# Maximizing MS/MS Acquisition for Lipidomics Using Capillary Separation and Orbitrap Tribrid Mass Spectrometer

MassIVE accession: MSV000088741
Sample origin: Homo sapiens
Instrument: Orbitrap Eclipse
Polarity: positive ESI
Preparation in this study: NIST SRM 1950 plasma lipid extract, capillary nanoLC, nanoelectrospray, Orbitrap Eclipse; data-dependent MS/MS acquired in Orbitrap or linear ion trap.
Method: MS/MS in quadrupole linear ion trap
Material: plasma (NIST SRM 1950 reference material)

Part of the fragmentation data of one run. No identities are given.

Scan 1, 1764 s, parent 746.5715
# Ion m/z  norm. int.
86.0170  5
146.9830  3
184.1221  100
185.0410  14
186.1230  4
288.3191  1
364.3760  1
385.1410  3
607.6000  7
607.9120  1
624.6461  20

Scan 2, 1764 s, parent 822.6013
# Ion m/z  norm. int.
71.0380  1
86.1050  11
125.0380  1
146.9780  7
184.0410  68
184.8041  1
599.6450  3
617.6320  2
638.6721  14
639.6630  100
762.6461  5
763.6901  65
764.5140  1

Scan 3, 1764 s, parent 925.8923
# Ion m/z  norm. int.
146.9800  16
184.0760  100
321.2270  83
338.0330  52
338.3800  91
507.3320  19
549.3820  17
572.5171  29
575.8351  30
591.6490  17
702.7350  17
790.1490  21
866.6421  30
883.9470  18

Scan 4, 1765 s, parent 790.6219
# Ion m/z  norm. int.
86.1141  5
125.0031  2
184.0850  100
185.0650  24
186.0240  10
264.2370  1
607.5850  1
731.5070  2

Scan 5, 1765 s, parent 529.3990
# Ion m/z  norm. int.
59.9840  1
86.0790  5
102.1121  5
103.0650  3
104.0891  70
124.9991  1
184.0591  100
257.9850  1
346.3650  3
473.2980  2
511.4821  23
512.2280  1

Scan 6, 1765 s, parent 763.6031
# Ion m/z  norm. int.
86.0520  4
87.0961  1
125.0810  2
146.9980  1
184.0560  100
185.0560  29
186.0910  13
187.0150  2
639.7040  13

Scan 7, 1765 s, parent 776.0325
# Ion m/z  norm. int.
183.9901  68
315.3540  39
316.3911  33
356.7390  31
384.8080  53
426.7810  60
468.8921  67
483.8361  29
510.9330  100
514.8901  63
542.8420  51
578.8470  36
605.9841  42
716.0291  71

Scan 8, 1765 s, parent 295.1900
# Ion m/z  norm. int.
57.0061  11
73.0181  22
91.0581  23
147.0371  2
149.0350  2
161.0720  2
165.0561  1
175.0790  2
211.1470  2
221.0241  4
225.0721  100
227.0150  17
228.9030  2
277.2420  3

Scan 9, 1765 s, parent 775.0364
# Ion m/z  norm. int.
184.0600  33
185.0960  7
314.3830  62
315.3880  100
425.7870  10
467.7791  8
482.7720  4
509.8921  13
513.8511  7
541.8670  5
578.0180  7
592.4850  4
605.0601  5
715.0670  7

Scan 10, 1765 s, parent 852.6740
# Ion m/z  norm. int.
86.0461  7
124.9360  3
184.0741  100
185.0630  28
186.1170  15
186.9840  2
487.1460  1
575.7210  1
669.4530  2
793.4710  1

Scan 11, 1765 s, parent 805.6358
# Ion m/z  norm. int.
86.0671  10
125.0100  1
147.0040  12
184.0380  100
184.9601  9
185.9830  6
313.3210  3
496.1861  2
552.3381  1
600.5490  5
608.4400  2
621.5001  8
622.5490  72
746.4520  24

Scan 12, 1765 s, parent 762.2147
# Ion m/z  norm. int.
86.0920  4
125.0190  1
184.1581  100
185.0770  19
186.0670  5
299.0941  1
300.1030  1
301.0700  2
360.9670  1
638.6830  11
